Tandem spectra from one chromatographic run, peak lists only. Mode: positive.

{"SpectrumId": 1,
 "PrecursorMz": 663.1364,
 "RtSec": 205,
 "mz_values": [250.053, 291.194, 309.166, 333.200, 334.207, 438.109, 439.111, 440.105, 627.120, 629.127],
 "intensity_values": [0.141, 0.161, 0.139, 0.235, 0.161, 1.000, 0.312, 0.331, 0.314, 0.149]}

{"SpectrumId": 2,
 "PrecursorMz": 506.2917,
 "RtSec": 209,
 "mz_values": [239.116, 353.046, 365.135, 378.173, 387.229, 391.182, 431.198, 474.228, 503.356, 504.349],
 "intensity_values": [0.677, 0.669, 0.960, 0.613, 0.532, 0.718, 0.580, 0.790, 0.621, 1.000]}

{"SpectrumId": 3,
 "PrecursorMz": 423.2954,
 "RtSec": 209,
 "mz_values": [90.086, 109.062, 147.085, 173.126, 235.124, 264.133, 378.705, 391.709, 421.252, 421.719],
 "intensity_values": [0.479, 0.504, 0.546, 0.488, 0.563, 0.488, 0.488, 0.488, 1.000, 0.513]}

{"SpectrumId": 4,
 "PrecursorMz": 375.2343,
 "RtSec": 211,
 "mz_values": [135.085, 143.086, 201.144, 241.178, 277.178, 295.187, 296.191, 345.204, 373.164, 373.196],
 "intensity_values": [0.370, 0.481, 0.387, 0.558, 0.354, 1.000, 0.608, 0.442, 0.392, 0.387]}

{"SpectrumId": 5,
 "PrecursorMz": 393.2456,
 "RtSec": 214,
 "mz_values": [133.101, 235.125, 282.078, 297.143, 302.256, 347.182, 349.164, 359.226, 376.204, 391.210],
 "intensity_values": [0.443, 0.526, 0.443, 0.646, 0.443, 1.000, 0.519, 0.443, 0.549, 0.646]}

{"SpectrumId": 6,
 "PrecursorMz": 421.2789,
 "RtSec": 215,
 "mz_values": [169.103, 199.151, 213.076, 264.167, 265.988, 277.219, 295.183, 307.178, 308.138, 309.145],
 "intensity_values": [0.456, 0.472, 0.440, 0.464, 0.480, 0.440, 0.552, 0.632, 1.000, 0.520]}

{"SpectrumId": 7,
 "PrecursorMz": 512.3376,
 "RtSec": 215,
 "mz_values": [221.089, 262.111, 330.183, 351.179, 352.157, 378.243, 381.250, 383.185, 450.275, 468.289],
 "intensity_values": [0.456, 0.464, 0.480, 0.584, 0.456, 0.832, 0.456, 0.472, 0.680, 1.000]}

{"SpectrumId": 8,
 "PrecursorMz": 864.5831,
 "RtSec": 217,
 "mz_values": [377.223, 381.259, 382.264, 474.234, 475.236, 488.251, 506.261, 507.262, 508.270, 512.310],
 "intensity_values": [0.106, 0.584, 0.177, 0.352, 0.117, 0.091, 1.000, 0.320, 0.073, 0.139]}

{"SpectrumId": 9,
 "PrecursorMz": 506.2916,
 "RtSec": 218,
 "mz_values": [365.134, 391.185, 427.181, 428.185, 448.192, 448.212, 474.235, 475.238, 488.253, 489.254],
 "intensity_values": [0.195, 0.174, 0.282, 0.226, 0.158, 0.174, 1.000, 0.328, 0.304, 0.177]}

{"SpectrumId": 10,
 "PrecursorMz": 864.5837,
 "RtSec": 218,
 "mz_values": [381.260, 382.262, 390.170, 391.186, 474.234, 475.239, 506.262, 507.262, 508.263, 512.309],
 "intensity_values": [0.564, 0.193, 0.093, 0.094, 0.377, 0.175, 1.000, 0.313, 0.134, 0.248]}

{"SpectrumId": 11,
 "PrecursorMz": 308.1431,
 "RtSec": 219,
 "mz_values": [144.085, 147.117, 176.047, 196.098, 207.138, 219.114, 221.153, 235.167, 265.174, 275.200],
 "intensity_values": [0.365, 0.323, 0.401, 0.317, 0.317, 0.323, 0.317, 0.383, 0.407, 1.000]}

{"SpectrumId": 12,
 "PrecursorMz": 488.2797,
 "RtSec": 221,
 "mz_values": [150.089, 181.047, 223.205, 283.166, 311.159, 332.220, 360.216, 361.217, 473.300, 474.307],
 "intensity_values": [1.000, 0.121, 0.119, 0.121, 0.123, 0.138, 0.758, 0.197, 0.362, 0.133]}

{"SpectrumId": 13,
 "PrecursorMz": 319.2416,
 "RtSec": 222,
 "mz_values": [133.099, 159.080, 162.973, 180.982, 227.146, 239.156, 240.986, 241.987, 273.182, 301.219],
 "intensity_values": [0.106, 0.099, 1.000, 0.123, 0.096, 0.152, 0.455, 0.103, 0.208, 0.140]}

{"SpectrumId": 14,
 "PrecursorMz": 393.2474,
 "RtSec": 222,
 "mz_values": [110.030, 207.138, 236.134, 249.141, 250.152, 279.154, 289.176, 306.181, 317.170, 347.185],
 "intensity_values": [0.527, 0.500, 0.473, 0.462, 0.656, 0.747, 0.559, 1.000, 0.473, 0.892]}

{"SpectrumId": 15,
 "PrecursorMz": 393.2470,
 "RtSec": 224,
 "mz_values": [207.098, 235.129, 249.141, 250.152, 279.154, 306.180, 347.182, 375.212, 376.225, 391.208],
 "intensity_values": [0.619, 0.465, 0.595, 0.887, 0.381, 0.676, 1.000, 0.368, 0.458, 0.455]}

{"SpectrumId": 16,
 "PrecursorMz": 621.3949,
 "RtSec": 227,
 "mz_values": [159.000, 223.165, 271.164, 315.149, 333.162, 333.200, 334.166, 334.209, 335.219, 336.221],
 "intensity_values": [0.127, 0.083, 0.091, 0.162, 0.615, 1.000, 0.168, 0.216, 0.331, 0.198]}

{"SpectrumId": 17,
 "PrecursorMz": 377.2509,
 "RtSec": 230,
 "mz_values": [204.087, 215.088, 244.146, 250.129, 273.951, 276.161, 295.111, 297.190, 299.131, 375.214],
 "intensity_values": [0.188, 0.149, 0.146, 0.151, 0.169, 0.141, 0.182, 0.180, 0.167, 1.000]}

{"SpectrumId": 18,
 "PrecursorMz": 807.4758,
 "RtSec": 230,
 "mz_values": [250.153, 393.221, 394.225, 437.193, 438.193, 439.196, 439.254, 453.161, 498.293, 522.279],
 "intensity_values": [0.051, 0.293, 0.052, 1.000, 0.275, 0.120, 0.040, 0.052, 0.038, 0.044]}

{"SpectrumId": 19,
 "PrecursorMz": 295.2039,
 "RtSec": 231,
 "mz_values": [111.080, 160.131, 203.140, 249.145, 250.148, 277.178, 277.215, 278.215, 279.232, 293.242],
 "intensity_values": [0.301, 0.291, 0.278, 0.295, 0.243, 0.227, 1.000, 0.363, 0.217, 0.441]}

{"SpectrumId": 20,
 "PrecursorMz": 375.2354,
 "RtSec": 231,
 "mz_values": [163.977, 249.138, 251.092, 253.124, 258.287, 279.130, 295.186, 296.191, 355.196, 373.233],
 "intensity_values": [0.103, 0.103, 0.149, 0.112, 0.105, 0.112, 1.000, 0.347, 0.118, 0.162]}

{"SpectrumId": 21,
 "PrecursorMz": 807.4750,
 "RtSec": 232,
 "mz_values": [249.144, 393.225, 394.213, 395.226, 437.190, 437.241, 438.195, 438.260, 439.264, 453.163],
 "intensity_values": [0.124, 0.538, 0.091, 0.097, 1.000, 0.204, 0.346, 0.100, 0.125, 0.103]}

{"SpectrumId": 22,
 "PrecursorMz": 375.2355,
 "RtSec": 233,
 "mz_values": [101.001, 187.087, 215.114, 218.922, 237.110, 249.144, 264.156, 295.187, 296.190, 297.191],
 "intensity_values": [0.191, 0.105, 0.095, 0.102, 0.117, 0.289, 0.102, 1.000, 0.165, 0.094]}

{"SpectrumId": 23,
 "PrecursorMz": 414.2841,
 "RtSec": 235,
 "mz_values": [119.084, 189.127, 196.123, 204.142, 236.230, 290.208, 335.215, 336.220, 346.185, 377.221],
 "intensity_values": [0.309, 0.192, 0.200, 0.204, 0.204, 0.196, 1.000, 0.287, 0.226, 0.309]}

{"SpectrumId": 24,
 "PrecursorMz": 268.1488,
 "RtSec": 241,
 "mz_values": [117.069, 121.104, 165.065, 177.168, 178.168, 180.146, 203.105, 219.067, 239.086, 266.209],
 "intensity_values": [0.305, 0.311, 0.318, 0.384, 0.636, 0.305, 0.318, 0.364, 0.358, 1.000]}

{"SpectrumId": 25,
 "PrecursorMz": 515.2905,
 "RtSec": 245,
 "mz_values": [325.214, 351.190, 357.177, 374.211, 398.240, 399.241, 406.275, 434.286, 440.286, 468.282],
 "intensity_values": [0.319, 0.291, 0.411, 0.390, 0.418, 0.288, 0.323, 0.351, 0.498, 1.000]}

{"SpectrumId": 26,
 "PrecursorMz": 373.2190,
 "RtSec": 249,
 "mz_values": [183.118, 211.131, 239.165, 244.091, 269.963, 293.171, 294.174, 331.149, 335.225, 371.194],
 "intensity_values": [0.094, 0.127, 0.133, 0.087, 0.085, 1.000, 0.202, 0.101, 0.110, 0.150]}

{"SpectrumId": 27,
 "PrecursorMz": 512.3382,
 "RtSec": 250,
 "mz_values": [208.102, 211.128, 251.169, 319.249, 340.098, 344.192, 381.169, 442.299, 487.260, 510.234],
 "intensity_values": [0.750, 0.794, 0.779, 0.853, 0.882, 0.897, 0.750, 0.823, 1.000, 0.779]}

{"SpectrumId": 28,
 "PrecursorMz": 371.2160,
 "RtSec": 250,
 "mz_values": [119.086, 221.132, 257.117, 269.094, 292.152, 293.171, 294.174, 317.186, 331.151, 335.219],
 "intensity_values": [0.074, 0.109, 0.083, 0.077, 0.080, 1.000, 0.125, 0.081, 0.110, 0.280]}

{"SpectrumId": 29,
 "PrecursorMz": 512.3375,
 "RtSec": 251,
 "mz_values": [251.156, 316.991, 335.066, 336.134, 376.217, 436.146, 436.292, 463.274, 469.283, 510.245],
 "intensity_values": [0.676, 0.505, 0.553, 0.543, 1.000, 0.543, 0.495, 0.486, 0.591, 0.553]}

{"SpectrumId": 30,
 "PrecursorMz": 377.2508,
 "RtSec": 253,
 "mz_values": [102.011, 143.084, 172.028, 172.127, 249.148, 264.086, 301.173, 305.155, 321.186, 375.212],
 "intensity_values": [0.343, 0.358, 0.245, 0.250, 0.270, 0.265, 0.275, 0.255, 0.255, 1.000]}

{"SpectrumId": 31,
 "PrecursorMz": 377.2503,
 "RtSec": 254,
 "mz_values": [107.084, 151.107, 209.039, 230.761, 242.926, 255.238, 331.186, 357.684, 359.227, 375.213],
 "intensity_values": [0.123, 0.148, 0.128, 0.148, 0.135, 0.128, 0.158, 0.128, 0.130, 1.000]}

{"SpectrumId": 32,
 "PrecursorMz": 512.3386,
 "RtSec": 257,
 "mz_values": [265.127, 344.191, 354.197, 356.158, 376.218, 400.206, 509.801],
 "intensity_values": [0.291, 0.525, 0.392, 1.000, 0.345, 0.453, 0.389]}

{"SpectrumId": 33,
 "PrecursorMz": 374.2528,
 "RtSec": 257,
 "mz_values": [108.058, 164.104, 165.105, 190.086, 235.144, 279.191, 331.188, 336.221, 346.242, 347.231],
 "intensity_values": [0.324, 1.000, 0.297, 0.308, 0.341, 0.389, 0.384, 0.579, 0.487, 0.297]}

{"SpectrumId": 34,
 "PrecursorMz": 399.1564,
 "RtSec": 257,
 "mz_values": [279.093, 280.101, 296.129, 307.084, 308.092, 324.096, 335.079, 339.108, 340.121, 367.107],
 "intensity_values": [0.272, 0.586, 0.287, 0.263, 0.517, 0.254, 0.286, 0.275, 0.579, 1.000]}

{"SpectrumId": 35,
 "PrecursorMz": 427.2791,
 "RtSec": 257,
 "mz_values": [128.061, 133.025, 211.058, 249.145, 264.038, 265.145, 270.156, 271.181, 339.236, 348.258],
 "intensity_values": [0.736, 0.708, 0.722, 0.862, 0.695, 0.722, 0.917, 0.889, 1.000, 0.973]}

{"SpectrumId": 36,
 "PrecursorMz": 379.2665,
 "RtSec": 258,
 "mz_values": [164.033, 189.086, 218.143, 264.142, 277.143, 281.166, 299.019, 303.136, 350.121, 377.229],
 "intensity_values": [0.091, 0.091, 0.088, 0.098, 0.088, 0.093, 0.109, 0.109, 0.086, 1.000]}

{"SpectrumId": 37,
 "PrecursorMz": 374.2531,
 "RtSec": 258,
 "mz_values": [149.096, 164.105, 167.106, 290.180, 299.165, 331.187, 346.237, 347.246, 360.223, 372.234],
 "intensity_values": [0.149, 1.000, 0.141, 0.305, 0.234, 0.175, 0.676, 0.232, 0.166, 0.139]}

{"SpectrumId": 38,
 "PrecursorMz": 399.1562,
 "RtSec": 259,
 "mz_values": [280.097, 307.080, 308.093, 323.119, 335.083, 339.107, 340.118, 355.142, 367.106, 368.109],
 "intensity_values": [0.224, 0.198, 0.388, 0.207, 0.240, 0.370, 0.417, 0.217, 1.000, 0.387]}

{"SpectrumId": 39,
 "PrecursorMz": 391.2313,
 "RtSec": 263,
 "mz_values": [164.104, 210.111, 249.147, 261.145, 277.142, 304.165, 307.150, 345.167, 346.165, 373.196],
 "intensity_values": [0.395, 0.417, 0.244, 0.581, 0.218, 0.229, 0.229, 1.000, 0.258, 0.469]}

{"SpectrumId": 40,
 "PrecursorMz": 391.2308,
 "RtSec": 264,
 "mz_values": [164.104, 210.110, 261.146, 262.148, 277.140, 279.156, 307.151, 345.165, 346.233, 374.234],
 "intensity_values": [0.499, 0.612, 0.949, 0.364, 0.614, 0.595, 0.405, 1.000, 0.445, 0.486]}

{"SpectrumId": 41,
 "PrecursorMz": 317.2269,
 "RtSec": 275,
 "mz_values": [119.082, 121.056, 157.095, 162.974, 237.929, 240.984, 273.183, 299.196, 315.196, 315.222],
 "intensity_values": [0.292, 0.255, 0.307, 0.648, 0.240, 0.637, 0.764, 0.434, 0.303, 1.000]}

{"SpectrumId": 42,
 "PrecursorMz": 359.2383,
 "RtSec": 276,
 "mz_values": [164.106, 181.121, 183.110, 212.991, 220.099, 317.200, 321.242, 332.224, 357.201, 357.262],
 "intensity_values": [0.932, 0.873, 0.638, 0.961, 0.589, 0.657, 0.863, 1.000, 0.745, 0.991]}

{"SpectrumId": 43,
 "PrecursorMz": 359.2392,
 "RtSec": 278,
 "mz_values": [164.118, 213.125, 289.135, 329.660, 332.221, 339.148, 357.142, 357.200, 357.227, 357.255],
 "intensity_values": [0.328, 0.410, 0.328, 0.344, 0.519, 0.350, 1.000, 0.350, 0.820, 0.404]}

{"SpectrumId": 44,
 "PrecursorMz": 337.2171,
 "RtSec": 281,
 "mz_values": [125.095, 147.079, 199.130, 223.130, 273.185, 279.156, 291.197, 319.227, 320.227, 335.220],
 "intensity_values": [0.173, 0.155, 0.235, 1.000, 0.615, 0.232, 0.303, 0.486, 0.187, 0.352]}

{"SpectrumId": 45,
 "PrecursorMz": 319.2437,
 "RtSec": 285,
 "mz_values": [151.117, 161.064, 199.129, 240.987, 273.183, 277.212, 303.226, 305.245, 309.187, 317.204],
 "intensity_values": [0.214, 0.229, 0.553, 1.000, 0.514, 0.521, 0.243, 0.225, 0.229, 0.579]}

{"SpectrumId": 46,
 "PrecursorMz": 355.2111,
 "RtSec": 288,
 "mz_values": [221.122, 243.094, 265.176, 279.191, 310.144, 313.178, 325.182, 335.218, 353.225, 353.307],
 "intensity_values": [0.387, 0.290, 0.190, 0.190, 0.203, 0.243, 1.000, 0.267, 0.250, 0.190]}

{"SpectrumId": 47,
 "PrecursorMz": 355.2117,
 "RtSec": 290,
 "mz_values": [95.087, 116.033, 137.098, 145.062, 189.162, 216.143, 217.145, 235.129, 286.916, 325.178],
 "intensity_values": [0.423, 0.398, 0.431, 0.512, 0.439, 0.496, 0.512, 0.431, 0.431, 1.000]}

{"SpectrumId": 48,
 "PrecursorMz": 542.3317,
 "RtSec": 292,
 "mz_values": [222.079, 222.119, 257.109, 323.159, 344.190, 345.190, 429.250, 440.234, 489.475, 498.490],
 "intensity_values": [0.500, 0.441, 0.397, 0.397, 1.000, 0.566, 0.471, 0.397, 0.390, 0.581]}

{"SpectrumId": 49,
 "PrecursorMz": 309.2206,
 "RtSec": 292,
 "mz_values": [121.066, 122.066, 149.093, 172.061, 240.102, 258.113, 272.149, 281.154, 293.211, 307.222],
 "intensity_values": [0.574, 0.466, 1.000, 0.420, 0.733, 0.386, 0.602, 0.517, 0.443, 0.932]}

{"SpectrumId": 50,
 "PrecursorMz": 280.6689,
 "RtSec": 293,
 "mz_values": [119.084, 121.064, 127.018, 195.071, 197.062, 211.039, 239.899, 240.102, 258.109, 267.162],
 "intensity_values": [0.140, 1.000, 0.140, 0.146, 0.140, 0.146, 0.151, 0.291, 0.216, 0.148]}

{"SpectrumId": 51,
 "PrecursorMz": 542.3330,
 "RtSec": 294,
 "mz_values": [108.046, 164.109, 221.184, 222.121, 223.126, 235.050, 298.159, 344.193, 422.219, 424.742],
 "intensity_values": [0.133, 0.203, 0.133, 0.211, 0.190, 0.138, 0.144, 1.000, 0.165, 0.146]}

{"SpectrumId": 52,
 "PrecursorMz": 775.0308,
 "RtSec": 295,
 "mz_values": [523.317, 523.818, 524.320, 524.821, 525.316],
 "intensity_values": [1.000, 0.601, 0.227, 0.069, 0.043]}

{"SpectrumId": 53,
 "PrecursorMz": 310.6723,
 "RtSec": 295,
 "mz_values": [121.064, 122.067, 154.052, 240.100, 241.107, 258.112, 272.149, 281.155, 290.159, 296.122],
 "intensity_values": [1.000, 0.163, 0.117, 0.436, 0.129, 0.321, 0.294, 0.712, 0.386, 0.138]}

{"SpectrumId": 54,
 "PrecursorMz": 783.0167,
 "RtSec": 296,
 "mz_values": [322.212, 440.234, 523.314, 523.817, 531.304, 531.802, 532.305, 532.805, 533.304, 558.262],
 "intensity_values": [0.118, 0.198, 0.291, 0.210, 1.000, 0.531, 0.349, 0.232, 0.141, 0.127]}

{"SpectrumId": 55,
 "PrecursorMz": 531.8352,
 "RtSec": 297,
 "mz_values": [161.055, 164.105, 165.112, 346.234, 374.178, 375.237, 440.229, 528.330, 529.335, 530.327],
 "intensity_values": [0.047, 0.203, 0.041, 0.058, 0.055, 0.048, 0.037, 1.000, 0.587, 0.130]}

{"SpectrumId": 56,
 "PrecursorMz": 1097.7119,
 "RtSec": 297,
 "mz_values": [406.164, 526.325, 527.328, 528.332, 548.308, 561.303, 589.305, 594.312, 595.318],
 "intensity_values": [0.050, 1.000, 0.423, 0.075, 0.071, 0.032, 0.055, 0.230, 0.077]}

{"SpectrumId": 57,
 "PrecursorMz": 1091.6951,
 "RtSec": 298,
 "mz_values": [406.163, 526.323, 527.327, 542.289, 543.292, 560.297, 588.296, 589.296, 594.312, 1045.634],
 "intensity_values": [0.439, 0.919, 0.148, 0.528, 0.188, 0.311, 1.000, 0.345, 0.149, 0.247]}

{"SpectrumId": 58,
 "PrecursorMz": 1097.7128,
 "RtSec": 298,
 "mz_values": [366.175, 526.325, 527.328, 528.327, 548.305, 589.293, 594.310, 595.315],
 "intensity_values": [0.033, 1.000, 0.358, 0.075, 0.070, 0.051, 0.245, 0.097]}

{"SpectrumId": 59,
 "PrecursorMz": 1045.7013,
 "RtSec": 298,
 "mz_values": [344.196, 526.325, 527.327, 528.330, 538.328, 542.301, 543.303, 544.302, 545.304, 548.309],
 "intensity_values": [0.051, 0.709, 0.318, 0.053, 0.042, 1.000, 0.364, 0.168, 0.050, 0.036]}

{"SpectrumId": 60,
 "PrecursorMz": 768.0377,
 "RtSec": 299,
 "mz_values": [164.105, 424.256, 425.253, 515.327, 515.829, 516.322, 516.824, 517.327, 523.317, 526.328],
 "intensity_values": [0.097, 0.291, 0.130, 1.000, 0.475, 0.545, 0.195, 0.156, 0.094, 0.097]}

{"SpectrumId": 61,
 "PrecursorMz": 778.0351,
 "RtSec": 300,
 "mz_values": [523.316, 523.818, 524.319, 524.819, 525.314, 531.302],
 "intensity_values": [1.000, 0.824, 0.264, 0.074, 0.053, 0.035]}

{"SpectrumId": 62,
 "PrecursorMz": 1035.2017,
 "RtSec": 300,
 "mz_values": [526.326, 527.329, 528.331, 529.333, 531.303, 531.805],
 "intensity_values": [0.763, 1.000, 0.344, 0.061, 0.067, 0.050]}

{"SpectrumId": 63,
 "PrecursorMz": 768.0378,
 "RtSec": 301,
 "mz_values": [322.211, 424.264, 425.252, 515.327, 515.821, 516.325, 516.826, 517.325, 523.322, 526.327],
 "intensity_values": [0.117, 0.111, 0.183, 1.000, 0.497, 0.611, 0.259, 0.158, 0.125, 0.117]}

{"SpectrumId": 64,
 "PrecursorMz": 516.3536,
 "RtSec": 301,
 "mz_values": [149.058, 164.106, 346.235, 358.238, 362.232, 374.233, 386.232, 390.226, 391.227, 503.312],
 "intensity_values": [0.107, 0.760, 0.107, 0.087, 0.636, 0.142, 0.137, 1.000, 0.128, 0.288]}

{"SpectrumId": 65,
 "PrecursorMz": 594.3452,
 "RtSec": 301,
 "mz_values": [164.105, 215.085, 374.231, 396.205, 518.528, 526.323, 527.322, 528.325, 548.313, 550.271],
 "intensity_values": [0.128, 0.055, 0.102, 0.078, 0.060, 1.000, 0.274, 0.074, 0.077, 0.075]}

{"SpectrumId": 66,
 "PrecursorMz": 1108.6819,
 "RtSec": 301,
 "mz_values": [406.166, 526.324, 527.328, 558.265, 559.274, 588.303, 604.273, 605.283, 606.283, 607.287],
 "intensity_values": [0.281, 0.671, 0.254, 0.315, 0.342, 0.228, 0.384, 1.000, 0.468, 0.321]}

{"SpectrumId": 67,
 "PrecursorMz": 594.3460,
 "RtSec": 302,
 "mz_values": [164.105, 374.239, 526.324, 527.327, 528.328, 548.310, 549.315],
 "intensity_values": [0.037, 0.039, 1.000, 0.432, 0.060, 0.132, 0.032]}

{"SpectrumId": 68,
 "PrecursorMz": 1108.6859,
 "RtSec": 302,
 "mz_values": [523.310, 526.327, 527.323, 542.293, 548.309, 588.293, 604.267, 605.281, 606.290, 607.292],
 "intensity_values": [0.142, 0.265, 0.148, 0.339, 0.213, 0.156, 0.192, 1.000, 0.363, 0.194]}

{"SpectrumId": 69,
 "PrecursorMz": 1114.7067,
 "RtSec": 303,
 "mz_values": [523.316, 525.331, 526.326, 527.331, 542.305, 548.300, 549.324, 594.318, 611.301, 612.306],
 "intensity_values": [0.075, 0.076, 1.000, 0.538, 0.113, 0.141, 0.109, 0.076, 0.304, 0.157]}

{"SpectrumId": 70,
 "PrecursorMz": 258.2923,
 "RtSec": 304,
 "mz_values": [168.080, 179.959, 189.157, 193.053, 197.134, 204.135, 234.934, 240.099, 256.260, 256.300],
 "intensity_values": [0.679, 0.802, 0.790, 0.667, 0.679, 1.000, 0.679, 0.691, 0.741, 0.814]}

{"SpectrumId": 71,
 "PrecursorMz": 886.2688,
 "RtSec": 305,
 "mz_values": [523.306, 526.323, 527.337, 593.276, 790.220, 791.215, 792.211, 794.219, 851.246, 852.249],
 "intensity_values": [0.294, 0.670, 0.317, 0.217, 1.000, 0.505, 0.430, 0.246, 0.456, 0.311]}

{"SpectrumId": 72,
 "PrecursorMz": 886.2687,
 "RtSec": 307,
 "mz_values": [410.085, 526.321, 527.328, 790.218, 791.231, 792.223, 793.223, 850.241, 851.253, 852.236],
 "intensity_values": [0.206, 0.473, 0.411, 1.000, 0.355, 0.279, 0.321, 0.496, 0.234, 0.485]}

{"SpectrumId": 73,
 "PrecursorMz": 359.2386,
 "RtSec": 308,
 "mz_values": [117.060, 164.106, 215.070, 257.986, 275.155, 295.200, 302.148, 322.193, 357.204, 357.259],
 "intensity_values": [0.480, 0.610, 0.407, 0.398, 1.000, 0.480, 0.439, 0.415, 0.407, 0.667]}

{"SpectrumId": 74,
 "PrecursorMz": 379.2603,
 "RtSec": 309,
 "mz_values": [263.158, 275.159, 290.183, 331.185, 332.185, 344.257, 345.261, 359.220, 360.226, 377.228],
 "intensity_values": [0.160, 0.166, 0.108, 0.266, 0.144, 0.267, 0.253, 0.157, 0.113, 1.000]}

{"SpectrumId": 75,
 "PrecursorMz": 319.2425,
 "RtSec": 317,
 "mz_values": [119.082, 145.099, 162.971, 213.163, 240.985, 242.280, 273.183, 277.177, 301.210, 302.222],
 "intensity_values": [0.338, 0.398, 0.355, 0.359, 0.468, 0.584, 0.939, 0.636, 1.000, 0.455]}

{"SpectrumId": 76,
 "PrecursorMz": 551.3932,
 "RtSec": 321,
 "mz_values": [251.131, 263.131, 264.134, 269.136, 279.192, 281.140, 295.157, 296.162, 301.171, 313.169],
 "intensity_values": [0.078, 0.779, 0.171, 0.079, 0.118, 0.305, 1.000, 0.310, 0.067, 0.401]}

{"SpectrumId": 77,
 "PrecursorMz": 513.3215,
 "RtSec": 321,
 "mz_values": [147.119, 164.106, 165.108, 174.114, 187.087, 223.119, 258.278, 362.704, 368.731, 424.225],
 "intensity_values": [0.600, 1.000, 0.553, 0.624, 0.647, 0.976, 0.942, 0.553, 0.930, 0.600]}

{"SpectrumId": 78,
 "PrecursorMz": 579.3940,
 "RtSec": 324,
 "mz_values": [279.192, 280.195, 301.175, 302.172, 320.226, 321.131, 321.199, 323.219, 324.222, 562.331],
 "intensity_values": [0.612, 0.363, 0.731, 0.122, 0.142, 0.196, 0.147, 1.000, 0.350, 0.147]}

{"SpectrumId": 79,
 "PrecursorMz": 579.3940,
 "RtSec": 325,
 "mz_values": [279.192, 280.194, 301.172, 320.227, 321.131, 321.194, 323.218, 324.221, 562.327, 563.333],
 "intensity_values": [0.618, 0.161, 0.524, 0.166, 0.098, 0.134, 1.000, 0.250, 0.119, 0.121]}

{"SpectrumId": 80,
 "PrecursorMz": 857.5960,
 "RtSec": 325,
 "mz_values": [301.174, 302.178, 303.183, 323.065, 579.359, 580.359, 601.310],
 "intensity_values": [1.000, 0.270, 0.047, 0.031, 0.127, 0.051, 0.041]}

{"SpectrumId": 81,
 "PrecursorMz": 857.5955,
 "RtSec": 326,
 "mz_values": [301.174, 302.177, 577.339, 579.356, 580.366, 581.349],
 "intensity_values": [1.000, 0.239, 0.037, 0.131, 0.080, 0.044]}

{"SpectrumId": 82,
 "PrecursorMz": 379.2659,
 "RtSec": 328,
 "mz_values": [235.130, 261.145, 279.192, 280.193, 295.158, 301.175, 313.167, 361.232, 362.240, 377.219],
 "intensity_values": [0.090, 0.114, 1.000, 0.189, 0.302, 0.095, 0.170, 0.114, 0.061, 0.090]}

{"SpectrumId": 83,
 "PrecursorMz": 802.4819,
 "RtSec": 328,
 "mz_values": [295.156, 313.166, 331.176, 390.196, 526.316, 549.288, 550.291, 551.359, 552.363, 799.472],
 "intensity_values": [0.864, 0.358, 0.041, 0.047, 0.103, 0.445, 0.117, 1.000, 0.108, 0.040]}

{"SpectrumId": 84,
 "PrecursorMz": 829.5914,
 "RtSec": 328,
 "mz_values": [301.172, 541.290, 549.291, 550.293, 573.341, 574.344, 575.345, 579.355, 680.403, 827.473],
 "intensity_values": [0.413, 0.063, 0.212, 0.114, 1.000, 0.472, 0.145, 0.161, 0.065, 0.080]}

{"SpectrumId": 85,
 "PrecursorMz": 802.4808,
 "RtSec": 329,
 "mz_values": [295.156, 313.167, 361.142, 543.275, 549.288, 550.291, 551.357, 561.281, 799.470, 800.476],
 "intensity_values": [0.167, 0.063, 0.060, 0.104, 1.000, 0.250, 0.151, 0.084, 0.076, 0.058]}

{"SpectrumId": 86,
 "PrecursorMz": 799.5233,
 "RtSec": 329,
 "mz_values": [274.142, 361.139, 379.150, 414.254, 543.272, 544.273, 549.287, 561.282, 562.286, 780.448],
 "intensity_values": [0.117, 0.468, 0.296, 0.099, 0.655, 0.204, 1.000, 0.546, 0.120, 0.175]}

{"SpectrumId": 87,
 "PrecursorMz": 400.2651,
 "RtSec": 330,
 "mz_values": [119.086, 121.063, 272.137, 281.144, 290.147, 323.162, 384.226, 384.726, 386.208, 393.233],
 "intensity_values": [0.146, 0.155, 0.181, 0.411, 0.232, 0.127, 1.000, 0.298, 0.127, 0.269]}

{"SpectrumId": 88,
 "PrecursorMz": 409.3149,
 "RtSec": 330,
 "mz_values": [95.084, 129.065, 147.111, 204.121, 220.046, 290.130, 290.181, 301.180, 407.211, 407.260],
 "intensity_values": [0.790, 0.724, 0.750, 0.671, 0.737, 0.710, 0.855, 0.684, 0.671, 1.000]}

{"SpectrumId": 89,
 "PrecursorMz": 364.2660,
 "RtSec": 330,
 "mz_values": [145.095, 175.085, 279.189, 286.315, 324.127, 331.157, 337.152, 343.220, 361.230, 362.230],
 "intensity_values": [0.319, 0.312, 0.437, 0.350, 0.419, 0.362, 0.337, 0.362, 0.512, 1.000]}

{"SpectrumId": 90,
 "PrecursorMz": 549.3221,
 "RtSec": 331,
 "mz_values": [176.064, 245.088, 251.144, 254.085, 263.130, 295.160, 296.158, 367.164, 368.162, 401.883],
 "intensity_values": [0.389, 0.384, 0.259, 0.264, 0.621, 1.000, 0.380, 0.389, 0.273, 0.250]}

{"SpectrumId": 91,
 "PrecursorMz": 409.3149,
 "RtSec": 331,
 "mz_values": [152.947, 159.110, 167.029, 167.052, 189.159, 207.169, 225.184, 297.146, 339.108, 407.241],
 "intensity_values": [0.438, 0.388, 0.372, 0.372, 0.397, 1.000, 0.380, 0.388, 0.380, 0.744]}

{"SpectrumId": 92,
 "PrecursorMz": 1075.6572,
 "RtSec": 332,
 "mz_values": [301.177, 549.290, 550.292, 551.292, 705.323, 706.302, 706.342, 713.342, 893.460, 983.505],
 "intensity_values": [0.056, 1.000, 0.218, 0.106, 0.064, 0.058, 0.058, 0.059, 0.063, 0.047]}

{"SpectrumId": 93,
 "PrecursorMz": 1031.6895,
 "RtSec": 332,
 "mz_values": [186.087, 223.128, 396.213, 414.225, 415.228, 527.308, 528.312, 529.315],
 "intensity_values": [0.047, 0.055, 0.060, 0.572, 0.129, 1.000, 0.313, 0.059]}

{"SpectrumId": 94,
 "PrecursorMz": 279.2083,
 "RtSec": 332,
 "mz_values": [109.101, 121.064, 162.967, 201.026, 230.048, 231.119, 242.077, 243.128, 263.137, 272.138],
 "intensity_values": [0.368, 1.000, 0.384, 0.496, 0.504, 0.528, 0.416, 0.456, 0.640, 0.424]}

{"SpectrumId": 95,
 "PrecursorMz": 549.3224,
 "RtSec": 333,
 "mz_values": [176.063, 231.076, 246.094, 258.142, 358.191, 367.160, 368.163, 374.234, 396.215, 408.230],
 "intensity_values": [0.847, 0.419, 0.368, 0.400, 0.302, 1.000, 0.321, 0.358, 0.372, 0.340]}

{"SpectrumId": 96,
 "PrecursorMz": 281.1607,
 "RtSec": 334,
 "mz_values": [55.901, 91.055, 121.062, 141.039, 170.049, 195.141, 229.056, 231.118, 272.136, 279.192],
 "intensity_values": [0.067, 0.062, 0.067, 0.064, 0.068, 0.059, 0.060, 0.064, 0.114, 1.000]}

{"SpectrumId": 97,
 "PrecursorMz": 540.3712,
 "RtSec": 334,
 "mz_values": [76.067, 165.072, 214.077, 309.122, 358.203, 375.281, 390.238, 412.183, 430.200, 452.200],
 "intensity_values": [0.747, 0.662, 0.711, 0.650, 0.735, 0.892, 0.711, 0.687, 0.867, 1.000]}

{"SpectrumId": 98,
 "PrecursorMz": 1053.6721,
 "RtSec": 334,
 "mz_values": [540.340, 541.342, 549.291, 550.294, 551.296],
 "intensity_values": [0.120, 0.051, 1.000, 0.338, 0.085]}

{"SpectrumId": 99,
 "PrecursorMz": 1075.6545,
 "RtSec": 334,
 "mz_values": [176.074, 511.213, 549.291, 549.549, 550.294, 551.301, 567.262, 888.430, 893.459, 894.478],
 "intensity_values": [0.045, 0.032, 1.000, 0.030, 0.378, 0.074, 0.033, 0.034, 0.061, 0.123]}

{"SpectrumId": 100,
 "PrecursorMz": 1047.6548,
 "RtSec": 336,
 "mz_values": [414.223, 430.194, 527.309, 540.339, 541.341, 542.341, 543.272, 549.292, 550.288, 561.283],
 "intensity_values": [0.161, 0.125, 0.381, 1.000, 0.388, 0.118, 0.472, 0.775, 0.149, 0.301]}

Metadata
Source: Cyanobacteria
Instrument: maXis
Preparation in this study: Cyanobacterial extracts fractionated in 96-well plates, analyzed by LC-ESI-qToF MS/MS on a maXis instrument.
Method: LC-ESI-qToF MS/MS, maXis
Dataset: Cyanobacteria
